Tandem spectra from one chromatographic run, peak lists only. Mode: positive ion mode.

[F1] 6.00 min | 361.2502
109.099 | 14
123.115 | 15
148.112 | 12
167.045 | 29
181.058 | 14
197.153 | 14
209.093 | 16
225.119 | 21
226.126 | 15
239.139 | 12
251.136 | 16
275.211 | 14
279.173 | 16
300.230 | 12
348.028 | 15
359.153 | 18
359.376 | 14
361.248 | 100

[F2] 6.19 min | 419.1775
115.075 | 5
222.970 | 13
258.995 | 15
277.001 | 8
281.976 | 5
286.954 | 6
320.918 | 7
335.054 | 8
341.267 | 28
365.150 | 13
383.160 | 17
400.349 | 5
401.171 | 19
401.473 | 5
402.166 | 7
404.400 | 7
408.316 | 6
419.175 | 100

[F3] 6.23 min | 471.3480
107.071 | 5
117.093 | 14
133.072 | 5
133.094 | 9
151.093 | 5
175.148 | 9
177.172 | 5
221.080 | 5
226.173 | 6
299.202 | 5
308.092 | 5
317.225 | 7
407.326 | 5
419.779 | 5
468.296 | 5
468.779 | 5
469.330 | 7
471.348 | 100

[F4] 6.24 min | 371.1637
194.159 | 8
197.085 | 6
214.923 | 9
269.319 | 10
276.163 | 8
283.271 | 9
284.266 | 9
287.179 | 5
296.289 | 9
331.213 | 5
335.178 | 8
340.206 | 12
347.203 | 7
353.201 | 5
359.203 | 11
369.163 | 12
369.309 | 15
371.160 | 100

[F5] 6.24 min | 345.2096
91.055 | 15
177.026 | 17
199.050 | 13
256.076 | 12
269.131 | 8
291.902 | 17
311.016 | 29
327.199 | 45
329.312 | 15
337.664 | 22
343.288 | 18
345.208 | 100

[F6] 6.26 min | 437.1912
96.089 | 7
257.890 | 8
275.146 | 25
293.168 | 10
309.279 | 9
365.152 | 20
366.167 | 8
383.149 | 10
397.185 | 9
401.168 | 14
402.168 | 12
403.173 | 7
410.242 | 8
419.176 | 100
419.466 | 8
420.179 | 39
435.246 | 8
437.189 | 83

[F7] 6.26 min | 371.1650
192.949 | 10
232.131 | 10
251.054 | 6
256.894 | 9
262.924 | 9
263.086 | 11
268.983 | 7
275.150 | 15
283.269 | 8
292.299 | 11
310.317 | 13
329.208 | 8
337.215 | 7
359.247 | 7
369.163 | 5
369.199 | 7
369.316 | 13
371.161 | 100

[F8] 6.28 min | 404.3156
95.087 | 24
158.121 | 24
194.162 | 18
226.885 | 20
241.942 | 16
283.269 | 15
301.142 | 18
322.246 | 20
334.152 | 14
354.310 | 15
363.200 | 19
365.100 | 21
369.122 | 14
369.166 | 23
385.295 | 17
387.168 | 34
402.361 | 22
404.312 | 100

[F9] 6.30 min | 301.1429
111.112 | 9
191.177 | 19
233.109 | 3
239.124 | 6
245.891 | 12
272.121 | 12
275.152 | 11
284.169 | 2
301.139 | 100

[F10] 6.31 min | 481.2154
107.080 | 61
133.085 | 55
200.024 | 69
201.130 | 49
227.201 | 100
228.210 | 47
255.071 | 63
269.179 | 88
285.175 | 50
309.283 | 67
313.205 | 51
352.796 | 69
407.210 | 54
418.338 | 62
420.270 | 52
426.260 | 57
434.333 | 58
481.209 | 89

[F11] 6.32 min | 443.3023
149.134 | 5
220.982 | 13
229.173 | 4
241.182 | 5
269.187 | 4
277.002 | 4
283.275 | 5
333.111 | 6
346.023 | 5
348.860 | 4
363.305 | 7
365.145 | 7
369.873 | 4
401.157 | 8
419.188 | 12
425.184 | 6
437.184 | 6
443.299 | 100

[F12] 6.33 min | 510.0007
89.056 | 32
210.116 | 29
251.086 | 26
255.236 | 28
263.774 | 30
306.878 | 25
337.271 | 31
428.408 | 29
429.320 | 100
430.318 | 40
461.768 | 29
471.020 | 25
471.937 | 25
498.490 | 57
498.981 | 38
507.284 | 41
507.494 | 25
508.330 | 34

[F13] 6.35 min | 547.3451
117.091 | 76
133.088 | 83
156.106 | 45
161.115 | 65
175.096 | 60
175.131 | 50
233.072 | 44
251.081 | 58
281.255 | 53
283.178 | 49
309.275 | 52
317.702 | 49
481.285 | 66
527.307 | 48
543.247 | 46
544.674 | 44
544.868 | 44
547.345 | 100

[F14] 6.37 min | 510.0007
89.060 | 26
103.077 | 28
146.092 | 26
166.090 | 52
206.143 | 26
230.147 | 25
269.246 | 45
289.176 | 25
295.785 | 36
311.281 | 26
342.823 | 30
429.323 | 100
486.794 | 30
490.356 | 29
491.769 | 27
498.490 | 40
507.505 | 80
508.414 | 38

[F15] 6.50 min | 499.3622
89.058 | 36
117.091 | 21
124.083 | 21
145.085 | 33
196.085 | 26
221.074 | 21
257.251 | 27
283.268 | 21
325.238 | 24
329.278 | 23
349.750 | 21
431.942 | 24
476.150 | 25
477.299 | 26
496.933 | 24
497.254 | 30
497.311 | 46
499.364 | 100

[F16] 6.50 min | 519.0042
133.087 | 49
153.131 | 27
177.115 | 40
235.098 | 32
255.232 | 39
277.096 | 31
283.264 | 100
300.177 | 32
367.688 | 29
424.957 | 29
451.487 | 27
499.092 | 44
507.491 | 78
508.000 | 53
516.307 | 46
516.454 | 30
516.775 | 30
517.380 | 33

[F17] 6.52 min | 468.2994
89.061 | 16
95.084 | 10
133.097 | 11
166.091 | 12
177.114 | 9
221.120 | 11
264.268 | 9
327.204 | 10
346.933 | 8
373.719 | 11
419.222 | 12
446.194 | 11
465.288 | 18
465.788 | 17
465.810 | 14
466.305 | 12
466.356 | 8
468.301 | 100

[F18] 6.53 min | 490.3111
109.109 | 56
131.104 | 42
133.088 | 63
147.095 | 49
156.894 | 55
160.110 | 43
197.153 | 45
283.157 | 58
301.160 | 57
303.668 | 54
363.172 | 44
365.251 | 47
382.265 | 43
391.196 | 49
434.021 | 54
487.362 | 100
487.799 | 49
488.397 | 79

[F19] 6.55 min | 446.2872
213.221 | 23
260.117 | 25
305.297 | 26
311.285 | 24
332.866 | 34
348.902 | 21
355.205 | 21
355.838 | 41
363.023 | 29
375.246 | 26
378.685 | 42
387.849 | 27
395.263 | 25
399.279 | 24
407.313 | 25
443.399 | 38
444.338 | 24
446.282 | 100

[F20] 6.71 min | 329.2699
95.087 | 37
101.074 | 23
178.117 | 51
237.227 | 67
238.223 | 37
254.881 | 21
255.239 | 29
263.935 | 22
288.924 | 51
293.093 | 28
299.156 | 12
312.266 | 24
312.921 | 18
327.272 | 16
329.274 | 100

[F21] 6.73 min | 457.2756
107.068 | 8
123.119 | 10
147.106 | 9
150.096 | 9
237.066 | 8
239.238 | 8
263.082 | 11
283.266 | 17
284.273 | 8
285.124 | 10
303.227 | 9
369.291 | 9
414.232 | 9
415.187 | 9
433.191 | 31
436.799 | 10
451.204 | 8
457.276 | 100

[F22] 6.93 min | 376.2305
147.047 | 8
167.068 | 6
188.089 | 7
189.043 | 14
195.122 | 12
195.152 | 6
207.056 | 5
211.093 | 7
226.094 | 20
233.068 | 10
255.120 | 6
283.257 | 15
285.271 | 6
323.200 | 5
347.751 | 7
352.144 | 6
374.237 | 6
376.233 | 100

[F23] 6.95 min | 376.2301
85.100 | 9
175.031 | 9
182.074 | 10
193.036 | 9
196.053 | 7
198.087 | 14
204.080 | 27
211.091 | 9
219.059 | 10
226.095 | 26
233.117 | 9
257.117 | 10
263.070 | 5
283.261 | 22
301.688 | 7
337.109 | 13
354.217 | 11
376.231 | 100

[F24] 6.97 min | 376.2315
89.059 | 10
166.083 | 12
175.027 | 6
201.044 | 8
204.084 | 10
219.055 | 14
239.244 | 4
248.113 | 14
263.090 | 7
283.264 | 18
284.264 | 12
293.095 | 8
301.692 | 6
307.103 | 7
323.199 | 11
351.133 | 4
363.656 | 7
376.233 | 100

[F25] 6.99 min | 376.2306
85.113 | 8
145.052 | 9
167.065 | 20
182.071 | 6
189.072 | 9
195.214 | 10
204.090 | 16
216.059 | 7
245.067 | 11
251.163 | 10
257.114 | 9
263.080 | 7
283.262 | 26
284.268 | 7
289.093 | 8
337.115 | 5
363.138 | 15
376.229 | 100

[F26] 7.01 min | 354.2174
131.089 | 10
161.059 | 7
167.064 | 26
182.076 | 10
189.041 | 17
193.038 | 8
204.082 | 9
219.059 | 10
228.110 | 10
235.100 | 13
248.053 | 7
279.177 | 18
283.263 | 16
284.269 | 13
289.104 | 8
332.212 | 8
335.302 | 7
354.214 | 100

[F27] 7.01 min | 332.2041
111.081 | 17
138.042 | 29
160.055 | 18
178.166 | 12
204.082 | 40
213.085 | 20
279.171 | 19
283.223 | 8
283.259 | 14
283.788 | 5
284.100 | 6
284.269 | 19
293.089 | 11
319.956 | 6
332.203 | 100

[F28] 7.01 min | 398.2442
151.146 | 8
182.067 | 11
183.077 | 14
187.030 | 10
189.047 | 8
204.079 | 8
205.085 | 10
207.054 | 8
241.113 | 8
263.077 | 8
270.121 | 18
279.133 | 10
283.202 | 7
283.265 | 15
290.892 | 11
345.219 | 9
373.186 | 12
398.239 | 100

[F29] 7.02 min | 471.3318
89.058 | 19
133.091 | 17
153.168 | 16
164.962 | 17
228.121 | 17
261.181 | 17
263.086 | 21
311.298 | 10
469.317 | 20
469.441 | 7
471.337 | 100

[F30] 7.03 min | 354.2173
107.049 | 7
109.101 | 10
154.052 | 1
167.063 | 7
182.069 | 26
204.084 | 7
205.091 | 6
226.094 | 11
234.097 | 7
235.098 | 8
237.070 | 7
283.266 | 27
293.088 | 4
319.107 | 8
323.701 | 9
332.303 | 6
354.216 | 100

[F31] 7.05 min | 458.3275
95.075 | 17
135.114 | 34
151.075 | 17
165.095 | 14
171.116 | 12
177.088 | 16
187.108 | 15
201.121 | 13
204.142 | 10
250.152 | 9
312.311 | 14
341.280 | 10
399.169 | 14
412.319 | 15
439.207 | 12
439.354 | 11
455.779 | 12
458.330 | 100

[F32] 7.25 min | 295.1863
154.057 | 5
167.062 | 4
175.025 | 3
176.071 | 44
177.068 | 3
187.035 | 2
189.047 | 4
219.054 | 10
237.063 | 4
245.075 | 4
251.076 | 3
263.081 | 17
277.105 | 3
283.266 | 10
284.266 | 8
289.092 | 2
293.129 | 2
295.185 | 100

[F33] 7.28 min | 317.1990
94.019 | 3
97.105 | 4
167.065 | 5
176.070 | 5
189.076 | 8
198.084 | 23
207.056 | 5
219.052 | 7
219.079 | 3
225.067 | 3
237.067 | 3
263.078 | 9
281.086 | 4
283.267 | 26
284.267 | 5
289.102 | 4
307.112 | 8
317.199 | 100

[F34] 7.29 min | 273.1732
85.103 | 3
88.076 | 3
119.036 | 4
132.044 | 12
141.047 | 3
153.053 | 3
154.057 | 94
155.058 | 4
163.035 | 3
175.031 | 4
207.068 | 2
219.056 | 6
223.041 | 3
237.065 | 9
245.075 | 5
263.085 | 23
264.082 | 3
273.173 | 100

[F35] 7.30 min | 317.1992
167.070 | 6
189.046 | 3
189.077 | 3
193.036 | 3
198.083 | 21
207.059 | 2
219.053 | 8
232.152 | 3
233.063 | 2
263.082 | 7
264.081 | 3
274.060 | 2
283.265 | 11
284.265 | 3
286.182 | 2
307.105 | 10
309.110 | 3
317.199 | 100

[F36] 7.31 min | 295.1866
132.043 | 2
154.060 | 5
163.029 | 3
167.068 | 9
175.028 | 7
176.071 | 61
177.071 | 3
193.034 | 4
207.055 | 5
219.052 | 9
226.082 | 4
237.064 | 8
263.080 | 17
265.166 | 2
273.168 | 2
283.093 | 3
283.264 | 22
295.184 | 100

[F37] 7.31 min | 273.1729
109.101 | 5
132.044 | 9
153.051 | 5
154.057 | 86
163.032 | 5
176.030 | 3
181.037 | 4
219.053 | 10
220.057 | 4
237.061 | 8
245.077 | 4
246.077 | 4
257.247 | 3
260.160 | 4
263.080 | 16
264.076 | 3
271.147 | 3
273.173 | 100

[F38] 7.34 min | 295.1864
97.104 | 10
139.146 | 13
154.056 | 18
167.060 | 14
175.022 | 10
176.078 | 34
189.046 | 14
193.035 | 3
217.164 | 10
237.066 | 10
238.065 | 4
263.073 | 10
265.253 | 6
273.171 | 19
279.268 | 10
283.267 | 23
295.186 | 100

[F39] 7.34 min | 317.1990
135.102 | 16
167.064 | 16
193.042 | 9
198.085 | 25
199.081 | 15
219.057 | 12
237.063 | 10
237.085 | 8
259.190 | 10
263.083 | 19
279.224 | 7
283.268 | 13
284.269 | 20
291.107 | 8
307.105 | 19
315.180 | 10
315.259 | 8
317.200 | 100

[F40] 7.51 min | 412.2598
81.070 | 7
89.058 | 6
167.064 | 18
179.099 | 6
193.037 | 6
207.142 | 7
219.053 | 6
226.094 | 7
267.275 | 6
300.193 | 6
311.294 | 16
315.708 | 8
337.214 | 9
344.728 | 7
353.230 | 7
381.143 | 6
410.317 | 8
412.264 | 100

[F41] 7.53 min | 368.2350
117.089 | 5
157.121 | 5
176.072 | 7
205.034 | 6
234.797 | 5
235.098 | 23
237.064 | 7
263.078 | 16
293.086 | 6
308.293 | 9
311.296 | 22
315.197 | 6
329.201 | 6
332.217 | 7
345.778 | 12
365.139 | 6
366.397 | 9
368.233 | 100

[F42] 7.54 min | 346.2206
109.108 | 11
151.096 | 14
160.056 | 24
182.068 | 34
213.092 | 64
219.057 | 22
223.048 | 15
237.069 | 13
269.032 | 13
269.249 | 14
283.254 | 9
283.316 | 19
311.295 | 46
312.308 | 15
329.209 | 9
337.119 | 12
344.173 | 21
346.219 | 100

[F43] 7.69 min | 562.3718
89.060 | 6
133.085 | 9
134.089 | 3
177.111 | 5
226.261 | 2
254.149 | 2
309.280 | 4
311.293 | 6
312.305 | 2
339.326 | 2
439.263 | 2
551.371 | 2
551.869 | 2
552.378 | 2
559.895 | 8
560.313 | 2
560.390 | 6
562.370 | 100

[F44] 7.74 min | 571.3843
95.087 | 2
103.078 | 3
138.052 | 3
166.125 | 2
264.075 | 2
280.165 | 3
311.296 | 6
337.315 | 5
375.245 | 3
375.847 | 2
383.134 | 2
442.270 | 2
551.445 | 5
568.465 | 2
569.341 | 3
569.404 | 75
569.845 | 2
571.380 | 100

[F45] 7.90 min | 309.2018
97.103 | 6
158.021 | 4
167.107 | 6
176.070 | 43
176.107 | 1
178.871 | 2
181.157 | 12
193.187 | 7
199.048 | 11
207.058 | 5
263.077 | 19
291.116 | 5
291.286 | 6
303.072 | 4
307.106 | 19
309.201 | 100

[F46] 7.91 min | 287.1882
106.025 | 7
141.051 | 19
154.059 | 84
163.025 | 10
199.170 | 6
201.040 | 12
214.036 | 7
221.073 | 7
227.088 | 7
253.923 | 13
263.074 | 31
282.100 | 4
285.330 | 4
287.188 | 100

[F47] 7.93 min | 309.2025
140.029 | 30
154.056 | 20
176.073 | 100
179.147 | 8
219.058 | 24
242.842 | 35
263.081 | 23
290.869 | 24
306.900 | 21

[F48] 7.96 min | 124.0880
123.052 | 4
123.091 | 16
123.838 | 1
123.975 | 6
124.042 | 7
124.088 | 100

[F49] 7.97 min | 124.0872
123.087 | 10
124.035 | 9
124.061 | 5
124.088 | 100

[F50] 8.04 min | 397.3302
96.093 | 9
149.041 | 6
281.282 | 5
296.227 | 4
296.291 | 4
297.130 | 6
322.824 | 2
338.115 | 6
377.263 | 5
395.366 | 4
397.329 | 100

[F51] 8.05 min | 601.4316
109.098 | 3
133.102 | 4
166.098 | 3
184.890 | 3
283.170 | 3
283.261 | 3
311.296 | 3
365.135 | 3
367.359 | 3
415.314 | 4
450.862 | 3
453.870 | 4
582.455 | 3
597.870 | 5
598.394 | 2
599.152 | 4
599.448 | 40
601.427 | 100

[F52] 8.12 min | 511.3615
80.948 | 19
123.116 | 16
162.996 | 17
246.925 | 12
255.124 | 17
292.958 | 24
302.857 | 11
331.138 | 11
451.345 | 11
481.286 | 18
483.837 | 11
490.981 | 14
493.261 | 13
496.229 | 14
509.325 | 43
509.366 | 12
509.679 | 20
511.366 | 100

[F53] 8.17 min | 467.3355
80.958 | 21
95.085 | 22
111.115 | 16
133.082 | 15
208.989 | 7
271.916 | 9
283.254 | 14
302.120 | 13
321.329 | 12
321.974 | 16
367.308 | 5
397.230 | 15
422.795 | 14
447.269 | 19
451.370 | 13
452.275 | 14
467.340 | 100

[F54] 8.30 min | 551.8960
83.085 | 43
89.062 | 55
111.117 | 40
118.094 | 40
133.085 | 48
133.973 | 41
138.911 | 41
199.100 | 51
221.139 | 54
253.295 | 70
283.275 | 42
285.209 | 60
309.291 | 40
311.290 | 100
421.226 | 44
527.988 | 40
537.987 | 70
543.378 | 48

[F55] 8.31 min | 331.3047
85.067 | 22
89.030 | 18
93.036 | 24
111.119 | 21
202.103 | 16
248.883 | 15
284.814 | 25
293.918 | 12
308.898 | 27
313.294 | 29
331.307 | 100

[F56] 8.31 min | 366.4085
186.885 | 4
247.089 | 5
301.892 | 6
364.160 | 5
364.390 | 8
366.408 | 100

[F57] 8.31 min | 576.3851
167.085 | 73
271.264 | 51
274.178 | 54
283.170 | 81
309.274 | 74
311.297 | 89
322.827 | 81
324.845 | 51
378.740 | 56
421.229 | 61
438.780 | 72
487.293 | 47
573.002 | 59
573.408 | 100
574.431 | 56
574.470 | 75
574.566 | 56
576.389 | 48

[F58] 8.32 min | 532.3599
117.097 | 5
133.084 | 10
166.089 | 4
177.118 | 3
221.137 | 4
253.299 | 4
254.143 | 4
311.295 | 5
349.230 | 3
377.215 | 4
521.372 | 10
521.870 | 6
524.628 | 3
525.287 | 4
529.374 | 13
529.876 | 6
530.372 | 22
532.359 | 100

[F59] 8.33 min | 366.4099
236.993 | 4
244.096 | 3
301.898 | 2
348.242 | 4
349.311 | 6
364.442 | 4
366.409 | 100

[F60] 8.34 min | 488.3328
101.060 | 7
101.074 | 6
114.135 | 6
177.113 | 10
232.132 | 7
233.114 | 6
248.115 | 6
271.145 | 5
341.352 | 6
382.866 | 6
411.333 | 8
437.242 | 7
437.269 | 6
469.400 | 6
477.339 | 9
485.360 | 7
486.343 | 9
488.337 | 100

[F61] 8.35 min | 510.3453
133.084 | 26
140.115 | 12
141.164 | 15
221.134 | 14
229.009 | 14
311.302 | 22
330.856 | 12
373.220 | 19
433.220 | 19
442.300 | 12
449.297 | 13
469.045 | 14
489.794 | 14
491.438 | 11
499.360 | 18
501.351 | 12
508.393 | 15
510.340 | 100

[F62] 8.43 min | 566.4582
95.086 | 38
119.085 | 28
134.093 | 36
163.149 | 38
177.110 | 41
195.129 | 36
222.149 | 43
281.294 | 59
282.279 | 71
283.283 | 34
299.311 | 31
309.274 | 47
339.323 | 100
382.253 | 31
498.382 | 31
552.501 | 30
564.442 | 31
566.454 | 95

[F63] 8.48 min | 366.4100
175.151 | 7
190.894 | 7
248.873 | 2
308.259 | 6
364.404 | 7
366.408 | 100

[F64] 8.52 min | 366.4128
156.106 | 6
180.874 | 3
204.995 | 4
240.870 | 4
364.290 | 3
366.409 | 100

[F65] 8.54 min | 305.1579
138.906 | 9
211.207 | 8
262.894 | 4
265.882 | 8
279.906 | 8
280.910 | 5
283.889 | 6
288.119 | 5
305.156 | 100

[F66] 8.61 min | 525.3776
162.904 | 3
191.904 | 4
264.289 | 8
298.350 | 5
311.236 | 7
350.710 | 3
422.366 | 3
432.347 | 4
457.326 | 3
467.134 | 5
485.135 | 4
492.345 | 3
508.477 | 3
509.482 | 5
521.641 | 6
523.469 | 3
523.599 | 3
525.377 | 100

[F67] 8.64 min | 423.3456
244.234 | 10
262.865 | 6
282.980 | 4
284.824 | 6
323.309 | 6
380.807 | 5
404.006 | 10
405.362 | 2
421.315 | 10
423.345 | 100

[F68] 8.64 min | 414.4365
97.097 | 23
121.063 | 11
168.962 | 8
219.882 | 11
244.843 | 10
247.980 | 19
249.245 | 16
252.965 | 17
274.992 | 15
310.300 | 15
320.349 | 11
366.402 | 28
380.279 | 23
390.134 | 17
396.417 | 16
399.744 | 8
401.040 | 11
414.433 | 100

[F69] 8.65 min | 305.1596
185.084 | 6
198.954 | 2
241.195 | 4
262.840 | 6
263.890 | 4
281.894 | 6
282.901 | 6
303.126 | 10
303.288 | 4
305.160 | 100

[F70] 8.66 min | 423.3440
90.977 | 4
217.119 | 5
226.218 | 5
311.296 | 3
340.306 | 4
357.200 | 4
405.372 | 4
421.336 | 3
421.383 | 5
423.346 | 100

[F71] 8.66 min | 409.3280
101.059 | 47
130.050 | 28
185.072 | 25
208.919 | 20
240.883 | 26
308.814 | 44
407.257 | 19
407.339 | 21
407.374 | 22
409.333 | 100

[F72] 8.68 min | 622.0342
107.102 | 38
133.083 | 20
144.075 | 31
153.127 | 31
172.091 | 29
247.935 | 66
283.131 | 21
285.202 | 23
292.941 | 26
303.230 | 22
309.282 | 68
311.299 | 50
348.215 | 23
414.345 | 23
540.009 | 22
607.523 | 21
618.392 | 20
622.030 | 100

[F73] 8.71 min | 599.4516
101.068 | 9
133.077 | 8
205.201 | 6
229.999 | 8
233.233 | 6
255.222 | 9
265.254 | 6
284.275 | 5
309.280 | 5
313.279 | 7
368.822 | 6
485.899 | 9
548.411 | 8
579.996 | 5
581.535 | 6
597.358 | 6
597.438 | 18
599.447 | 100

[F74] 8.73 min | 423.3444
150.101 | 11
165.996 | 8
169.027 | 5
236.912 | 5
282.223 | 6
284.815 | 10
351.171 | 11
364.958 | 3
375.246 | 2
403.245 | 4
407.350 | 7
421.240 | 3
421.329 | 5
423.345 | 100

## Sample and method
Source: Homo sapiens
Instrument: maXis
Material: facial skin swab
Method: C18 reverse phase, ESI positive, maXis
Extract: ethanol-water 1:1
Clinical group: healthy
Project: Shiseido skin samples
